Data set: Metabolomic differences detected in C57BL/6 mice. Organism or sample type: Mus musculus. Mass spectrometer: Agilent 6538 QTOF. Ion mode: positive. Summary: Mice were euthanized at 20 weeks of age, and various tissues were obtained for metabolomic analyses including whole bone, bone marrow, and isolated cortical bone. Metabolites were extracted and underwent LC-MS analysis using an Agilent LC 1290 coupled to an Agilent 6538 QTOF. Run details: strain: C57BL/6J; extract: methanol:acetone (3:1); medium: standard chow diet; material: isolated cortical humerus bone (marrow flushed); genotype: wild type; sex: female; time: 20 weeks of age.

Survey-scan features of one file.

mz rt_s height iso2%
116.106 638 1.6e3 -
198.121 638 1.3e3 -
213.886 639 1.9e3 -
171.146 641 1.1e3 -
200.852 642 2.0e3 -
1559.910 642 1.9e3 -
305.148 643 1.9e3 -
146.077 643 1.3e3 -
272.873 643 1.2e3 -
126.961 645 3.9e3 -
139.100 645 2.2e3 -
179.904 645 1.2e3 -
105.068 647 1.4e3 -
154.899 647 1.4e3 -
213.881 647 1.2e3 -
102.053 649 1.8e3 -
289.119 649 1.5e3 -
237.869 649 1.3e3 -
111.940 650 3.6e3 -
102.127 650 2.4e3 -
305.154 650 1.8e3 -
254.866 650 1.3e3 -
166.128 653 1.8e3 -
134.891 656 3.7e3 -
161.106 656 1.2e3 -
106.062 656 1.2e3 -
143.991 658 2.4e3 -
204.889 658 1.6e3 -
179.904 658 1.4e3 -
110.945 660 2.1e3 -
120.078 660 1.8e3 -
301.134 660 1.7e3 -
197.910 660 1.4e3 -
109.099 661 1.1e3 -
102.127 664 1.4e3 -
151.121 665 1.2e3 -
197.915 667 1.3e3 -
243.888 668 1.3e3 -
289.119 668 1.2e3 -
116.102 668 1.1e3 -
157.886 669 1.2e3 -
115.956 672 3.7e3 -
177.955 672 1.5e3 -
217.103 673 4.3e3 -
137.106 673 4.1e3 -
128.960 673 1.7e3 -
140.919 673 1.6e3 -
172.861 673 1.4e3 -
176.141 675 1.1e3 -
120.968 676 3.2e3 -
133.924 679 3.1e3 -
134.891 680 3.7e3 -
193.923 682 2.7e3 -
215.119 682 1.9e3 -
121.964 682 1.1e3 -
146.077 683 1.4e3 -
250.174 683 1.1e3 -
126.093 684 1.1e3 -
285.271 686 2.0e3 -
166.128 686 1.9e3 -
193.928 687 2.6e3 -
126.961 687 2.3e3 -
139.100 687 1.9e3 -
197.910 687 1.6e3 -
226.152 688 1.1e3 -
115.960 691 2.7e3 -
121.086 691 1.7e3 -
204.889 692 1.6e3 -
239.234 692 1.3e3 -
141.957 695 2.9e3 -
161.101 697 1.6e3 -
197.915 697 1.4e3 -
297.164 697 1.2e3 -
172.861 697 1.2e3 -
141.953 699 2.9e3 -
116.106 699 1.5e3 -
319.219 699 1.2e3 -
184.883 701 4.9e3 -
166.133 701 2.3e3 -
140.915 701 1.5e3 -
213.886 702 1.5e3 -
175.118 703 1.2e3 -
157.886 706 1.3e3 -
115.956 709 2.6e3 -
197.915 710 1.7e3 -
158.959 710 1.7e3 -
126.961 711 2.8e3 -
128.960 711 1.5e3 -
111.943 713 2.0e3 -
193.928 714 2.4e3 -
243.888 714 1.6e3 -
226.152 717 1.5e3 -
146.077 717 1.3e3 -
120.964 718 3.3e3 -
1259.933 718 2.1e3 -
148.110 718 2.0e3 -
234.902 720 1.4e3 -
108.961 721 3.0e3 -
120.968 722 3.5e3 -
133.928 724 1.5e3 -
139.100 725 1.3e3 -
238.863 725 1.2e3 -
123.962 728 3.5e3 -
134.093 728 2.2e3 -
231.905 728 2.2e3 -
140.919 731 1.5e3 -
226.173 731 1.2e3 -
159.965 731 1.1e3 -
108.077 732 4.2e3 -
193.923 732 2.2e3 -
204.884 732 1.3e3 -
116.102 733 1.6e3 -
241.882 735 1.2e3 -
172.856 736 1.2e3 -
121.086 736 1.2e3 -
141.957 737 2.5e3 -
130.155 740 2.2e3 -
158.070 740 1.2e3 -
141.953 741 3.1e3 -
139.104 744 2.1e3 -
193.928 746 2.2e3 -
111.940 746 2.1e3 -
111.943 748 3.0e3 -
110.067 748 1.7e3 -
204.889 748 1.5e3 -
108.957 750 3.7e3 -
116.928 751 1.2e3 -
215.119 758 1.6e3 -
198.125 759 1.3e3 -
120.968 761 3.8e3 -
114.955 761 2.5e3 -
204.884 761 1.6e3 -
197.910 762 1.4e3 -
114.088 763 1.3e3 -
116.106 763 1.2e3 -
217.097 765 3.8e3 -
305.154 765 1.8e3 -
105.068 765 1.1e3 -
174.148 767 2.8e3 -
259.108 767 1.2e3 -
134.887 769 3.0e3 -
243.888 769 1.2e3 -
132.063 770 1.8e3 -
234.902 770 1.2e3 -
132.899 771 1.3e3 -
172.089 771 1.2e3 -
120.964 776 3.9e3 -
108.961 776 3.6e3 -
301.134 776 2.0e3 -
116.928 776 1.5e3 -
193.928 777 2.3e3 -
239.234 777 1.2e3 -
256.902 778 1.2e3 -
217.103 780 4.8e3 -
161.977 780 1.3e3 -
137.102 781 2.9e3 -
289.155 782 1.4e3 -
177.955 782 1.4e3 -
111.940 784 2.3e3 -
425.210 786 1.1e3 -
146.077 789 1.6e3 -
305.154 790 1.5e3 -
328.866 790 1.1e3 -
128.960 792 1.6e3 -
149.914 793 1.2e3 -
123.962 795 3.4e3 -
245.095 795 1.9e3 -
126.124 795 1.2e3 -
166.128 796 2.1e3 -
241.877 797 1.2e3 -
215.119 799 1.5e3 -
214.910 800 2.7e3 -
256.261 800 1.2e3 -
137.962 803 3.0e3 -
150.123 803 2.4e3 -
291.187 803 1.1e3 -
126.961 804 2.1e3 -
244.915 805 1.7e3 -
239.234 805 1.3e3 -
243.936 805 1.1e3 -
120.968 807 3.4e3 -
108.961 807 3.3e3 -
193.928 808 2.2e3 -
148.110 808 2.1e3 -
301.140 810 1.4e3 -
134.891 811 2.7e3 -
213.881 811 1.3e3 -
285.276 812 2.3e3 -
217.097 814 4.4e3 -
158.959 814 1.5e3 -
139.104 814 1.2e3 -
128.960 815 1.1e3 -
198.121 816 1.1e3 -
143.991 818 2.3e3 -
193.923 818 2.2e3 -
110.941 818 2.0e3 -
241.882 818 1.2e3 -
105.068 819 1.5e3 -
204.889 819 1.5e3 -
141.957 820 3.1e3 -
